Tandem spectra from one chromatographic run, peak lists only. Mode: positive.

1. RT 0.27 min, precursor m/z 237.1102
#Ion m/z	Abund
84.959	999
102.971	258
114.955	227
124.939	158
142.949	208
160.961	296
182.118	149
198.938	262
216.949	206
234.961	290

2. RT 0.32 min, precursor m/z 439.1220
#Ion m/z	Abund
127.037	168
158.997	167
219.019	222
243.071	235
259.047	273
261.094	897
303.093	249
319.072	315
321.100	198
439.121	999

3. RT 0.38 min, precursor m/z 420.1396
#Ion m/z	Abund
85.028	435
97.028	999
127.039	338
127.075	142
143.071	869
185.081	183
203.092	330
319.070	219
337.082	194
363.129	197

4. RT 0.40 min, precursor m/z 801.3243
#Ion m/z	Abund
85.028	54
97.028	217
143.070	999
144.074	83
145.049	82
173.081	75
185.081	157
203.091	563
204.095	74
221.102	255

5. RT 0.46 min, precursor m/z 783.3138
#Ion m/z	Abund
97.028	240
113.060	95
127.039	93
143.070	999
145.049	127
173.081	78
185.081	223
203.091	676
204.094	76
221.102	334

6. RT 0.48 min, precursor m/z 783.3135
#Ion m/z	Abund
97.028	283
113.060	110
127.039	131
143.070	999
144.073	113
145.050	225
163.060	96
185.081	291
203.092	857
221.102	515

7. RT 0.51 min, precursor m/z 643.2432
#Ion m/z	Abund
97.027	17
143.069	20
321.102	36
330.107	111
423.149	40
463.180	23
481.192	23
583.220	26
625.238	15
643.243	999

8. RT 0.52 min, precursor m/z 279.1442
#Ion m/z	Abund
83.051	204
85.029	590
87.044	263
97.029	999
99.044	179
101.059	233
113.060	384
127.039	264
143.070	550
258.045	207

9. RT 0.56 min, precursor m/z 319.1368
#Ion m/z	Abund
81.070	20
84.079	26
123.083	18
146.061	23
157.017	21
172.987	17
201.074	123
301.125	73
302.127	18
319.137	999

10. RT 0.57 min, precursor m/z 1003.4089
#Ion m/z	Abund
97.029	122
143.070	999
144.073	87
145.049	94
173.080	85
185.081	238
203.092	728
221.102	647
279.143	96
383.155	109

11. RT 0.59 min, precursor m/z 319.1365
#Ion m/z	Abund
84.043	21
86.097	56
137.061	16
157.019	17
160.076	18
171.063	19
201.072	70
229.103	20
301.124	123
319.137	999

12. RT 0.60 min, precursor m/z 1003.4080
#Ion m/z	Abund
97.028	160
143.070	999
144.073	88
173.080	89
185.080	219
203.091	844
221.102	697
222.106	119
279.145	94
383.154	106

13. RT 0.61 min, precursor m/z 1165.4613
#Ion m/z	Abund
97.028	134
143.070	999
163.059	95
185.081	192
203.091	695
221.102	885
222.106	88
279.143	120
325.113	123
383.154	270

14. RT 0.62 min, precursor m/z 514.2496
#Ion m/z	Abund
86.096	74
97.028	102
143.070	134
144.102	85
210.113	96
230.138	426
231.140	128
258.133	322
276.144	999
277.146	231

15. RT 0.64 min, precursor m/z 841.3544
#Ion m/z	Abund
97.028	187
113.059	186
127.040	84
143.070	999
155.071	107
185.081	441
203.091	748
204.095	99
221.101	337
279.144	113

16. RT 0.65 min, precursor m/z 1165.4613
#Ion m/z	Abund
143.070	999
144.073	99
145.049	98
163.060	146
185.081	199
203.091	653
221.102	961
279.143	120
325.112	192
383.154	308

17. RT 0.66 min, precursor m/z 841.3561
#Ion m/z	Abund
97.028	135
113.059	135
127.037	100
143.070	999
145.050	93
155.070	102
185.080	427
203.091	686
221.101	255
279.144	162

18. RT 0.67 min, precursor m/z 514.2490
#Ion m/z	Abund
85.029	133
132.103	102
210.112	126
212.124	82
230.139	411
248.148	136
258.133	491
276.144	999
277.146	98
330.108	80

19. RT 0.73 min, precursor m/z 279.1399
#Ion m/z	Abund
91.053	279
95.087	54
116.071	67
118.066	69
119.048	189
123.080	54
136.076	999
141.103	73
169.131	105
215.139	60

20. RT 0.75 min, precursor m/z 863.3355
#Ion m/z	Abund
143.069	95
145.047	32
185.082	35
203.092	82
221.101	71
325.110	22
350.126	21
440.153	75
481.187	23
863.336	999

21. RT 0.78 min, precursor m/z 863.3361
#Ion m/z	Abund
97.028	26
143.069	111
145.049	29
185.082	27
203.091	123
221.103	97
243.085	37
440.156	64
463.174	30
863.333	999

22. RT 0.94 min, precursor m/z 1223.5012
#Ion m/z	Abund
143.070	999
173.080	86
185.080	369
203.090	769
204.095	143
221.101	889
222.103	86
279.141	245
383.154	212
441.193	168

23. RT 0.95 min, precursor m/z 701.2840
#Ion m/z	Abund
143.072	141
144.073	44
177.057	33
203.090	146
221.097	50
399.101	39
440.159	34
481.195	45
701.281	999

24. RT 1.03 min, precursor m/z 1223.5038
#Ion m/z	Abund
97.028	155
143.070	848
185.079	237
203.091	721
204.098	87
221.101	999
222.104	106
279.143	228
383.158	177
441.195	120

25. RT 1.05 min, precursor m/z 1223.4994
#Ion m/z	Abund
97.027	98
143.070	999
155.070	86
185.082	195
203.091	808
221.102	924
222.105	79
279.144	246
383.153	234
441.194	109

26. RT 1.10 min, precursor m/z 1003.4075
#Ion m/z	Abund
85.029	119
97.030	124
111.044	172
119.068	149
143.071	766
163.058	166
185.079	310
203.090	887
204.097	111
221.102	999

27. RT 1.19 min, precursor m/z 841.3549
#Ion m/z	Abund
85.028	137
101.059	138
119.071	117
127.038	109
143.070	999
161.080	184
185.080	396
203.091	416
221.102	270
243.121	115

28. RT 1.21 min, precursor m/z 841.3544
#Ion m/z	Abund
85.029	113
97.027	105
143.069	999
144.075	98
161.080	205
185.081	553
203.091	647
221.101	466
261.129	122
279.144	210

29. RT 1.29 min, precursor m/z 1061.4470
#Ion m/z	Abund
85.028	107
97.027	186
113.060	173
143.070	784
185.082	196
203.090	999
204.094	134
221.102	568
222.106	115
279.144	289

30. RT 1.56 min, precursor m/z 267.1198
#Ion m/z	Abund
93.070	72
103.054	96
107.051	100
109.061	74
119.084	81
120.081	999
121.081	84
123.042	116
123.079	218
209.081	91

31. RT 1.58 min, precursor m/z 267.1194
#Ion m/z	Abund
103.053	114
119.085	76
120.080	999
121.084	149
123.043	130
123.079	118
203.001	87
209.075	72
239.023	75
267.122	73

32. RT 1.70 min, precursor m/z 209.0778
#Ion m/z	Abund
91.056	41
105.033	43
105.069	41
116.049	134
119.083	37
134.059	100
144.044	255
162.055	999
163.058	157
167.028	40

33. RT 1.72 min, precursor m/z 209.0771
#Ion m/z	Abund
103.054	51
116.049	132
117.052	59
123.045	46
134.061	134
144.044	381
148.039	97
149.059	60
162.054	999
163.059	138

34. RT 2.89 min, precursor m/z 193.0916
#Ion m/z	Abund
107.049	343
128.048	113
132.068	256
133.075	85
135.042	488
145.073	88
146.056	90
147.090	999
148.097	296
193.095	292

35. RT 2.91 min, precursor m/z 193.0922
#Ion m/z	Abund
107.047	204
121.075	91
128.049	261
132.067	255
133.071	80
135.042	338
146.060	271
147.090	999
148.099	218
193.095	169

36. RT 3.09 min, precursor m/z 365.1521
#Ion m/z	Abund
116.071	45
163.038	46
189.040	46
207.051	42
251.086	47
305.155	392
307.187	64
347.161	80
363.158	999
365.152	529

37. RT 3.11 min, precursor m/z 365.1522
#Ion m/z	Abund
123.076	27
136.075	30
182.078	34
251.079	28
277.089	29
305.155	349
306.158	44
321.127	32
363.159	999
365.155	279

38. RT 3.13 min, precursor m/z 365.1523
#Ion m/z	Abund
145.017	22
277.091	26
305.153	387
306.159	69
363.159	999
365.153	224

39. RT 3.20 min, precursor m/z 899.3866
#Ion m/z	Abund
97.027	113
143.068	999
161.078	175
167.067	126
185.078	248
203.089	237
221.100	110
243.118	170
261.131	138
279.140	191

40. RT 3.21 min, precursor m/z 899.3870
#Ion m/z	Abund
97.028	87
143.068	999
144.073	76
161.079	232
185.079	258
203.089	280
221.101	94
243.120	154
261.129	99
279.140	231

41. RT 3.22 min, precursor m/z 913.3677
#Ion m/z	Abund
97.027	152
143.069	999
145.048	93
163.059	99
185.079	260
203.089	537
221.100	519
243.121	134
279.142	170
383.152	100

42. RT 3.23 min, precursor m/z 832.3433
#Ion m/z	Abund
97.026	176
127.038	97
143.068	999
163.061	103
185.077	341
203.090	450
221.099	347
243.120	95
279.141	176
829.026	114

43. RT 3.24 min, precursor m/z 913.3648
#Ion m/z	Abund
85.027	124
97.026	129
143.068	999
145.047	188
161.080	142
185.079	302
203.090	574
221.098	422
243.120	94
279.142	189

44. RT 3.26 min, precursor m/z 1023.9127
#Ion m/z	Abund
85.026	122
97.027	203
113.057	113
143.068	999
155.069	111
185.078	259
203.090	508
221.099	853
279.140	307
383.152	311

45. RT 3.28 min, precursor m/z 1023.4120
#Ion m/z	Abund
143.068	999
145.049	145
163.058	89
185.078	349
203.089	667
221.099	713
222.102	97
279.142	375
383.150	216
441.193	95

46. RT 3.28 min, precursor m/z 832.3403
#Ion m/z	Abund
85.027	100
97.028	99
127.036	123
143.068	999
145.048	90
185.077	332
203.090	349
221.098	272
279.142	257
829.022	100

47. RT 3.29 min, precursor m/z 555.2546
#Ion m/z	Abund
130.084	12
143.068	22
200.133	12
267.120	18
281.133	12
295.114	26
324.162	11
393.205	202
394.211	27
555.257	999

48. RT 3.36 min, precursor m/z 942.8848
#Ion m/z	Abund
97.027	215
143.068	999
155.068	133
167.067	114
185.078	572
203.088	527
221.098	537
243.120	118
279.141	398
383.150	117

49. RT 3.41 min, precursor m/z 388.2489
#Ion m/z	Abund
89.058	822
90.062	38
133.084	999
134.087	63
177.110	316
221.136	35
239.146	27
283.171	35
327.196	42
371.222	111

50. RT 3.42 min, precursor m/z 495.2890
#Ion m/z	Abund
100.074	73
112.110	102
155.115	115
225.088	63
421.206	118
452.248	71
466.264	341
467.266	91
478.263	142
495.290	999

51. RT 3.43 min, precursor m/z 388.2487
#Ion m/z	Abund
87.042	38
89.058	999
90.062	39
133.083	975
134.087	54
177.109	308
205.088	25
221.135	37
327.197	31
371.222	110

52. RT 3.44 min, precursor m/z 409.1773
#Ion m/z	Abund
349.178	372
350.183	60
351.184	23
407.183	999
409.177	547

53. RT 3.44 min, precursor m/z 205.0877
#Ion m/z	Abund
100.989	694
119.000	297
126.041	169
139.048	257
145.015	999
161.061	335
163.025	818
181.036	392
183.076	270
189.040	393

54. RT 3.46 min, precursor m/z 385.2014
#Ion m/z	Abund
87.043	76
89.058	999
103.037	160
121.063	51
131.068	47
133.084	859
177.109	264
220.987	76
238.997	89
371.220	80

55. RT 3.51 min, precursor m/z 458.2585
#Ion m/z	Abund
136.072	200
205.133	163
206.113	989
207.120	198
222.108	999
223.115	139
229.149	119
276.204	168
441.228	148
458.260	656

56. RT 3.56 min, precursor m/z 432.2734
#Ion m/z	Abund
89.058	709
90.061	34
133.084	999
134.087	63
177.109	330
178.113	28
221.134	49
227.100	36
371.221	34
415.246	130

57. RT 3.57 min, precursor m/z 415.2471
#Ion m/z	Abund
87.042	48
89.058	999
90.061	48
131.067	22
133.083	859
134.087	58
177.109	191

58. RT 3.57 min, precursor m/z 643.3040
#Ion m/z	Abund
227.100	543
453.193	68
467.167	24
468.156	24
469.165	130
470.170	29
471.172	45
481.254	92
482.262	22
643.304	999

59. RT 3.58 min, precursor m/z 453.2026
#Ion m/z	Abund
166.082	7
207.050	6
233.065	9
277.090	7
365.146	6
393.206	15
451.208	51
453.202	999

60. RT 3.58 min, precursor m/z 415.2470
#Ion m/z	Abund
87.042	59
89.058	999
90.062	55
133.083	655
134.087	44
177.109	148

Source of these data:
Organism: Homo sapiens
MS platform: maXis
Extract: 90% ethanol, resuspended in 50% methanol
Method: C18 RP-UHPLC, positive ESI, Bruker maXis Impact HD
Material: feces (swab extract)
Data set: feeding study
Keywords: human, fecal, swab wash test
Repository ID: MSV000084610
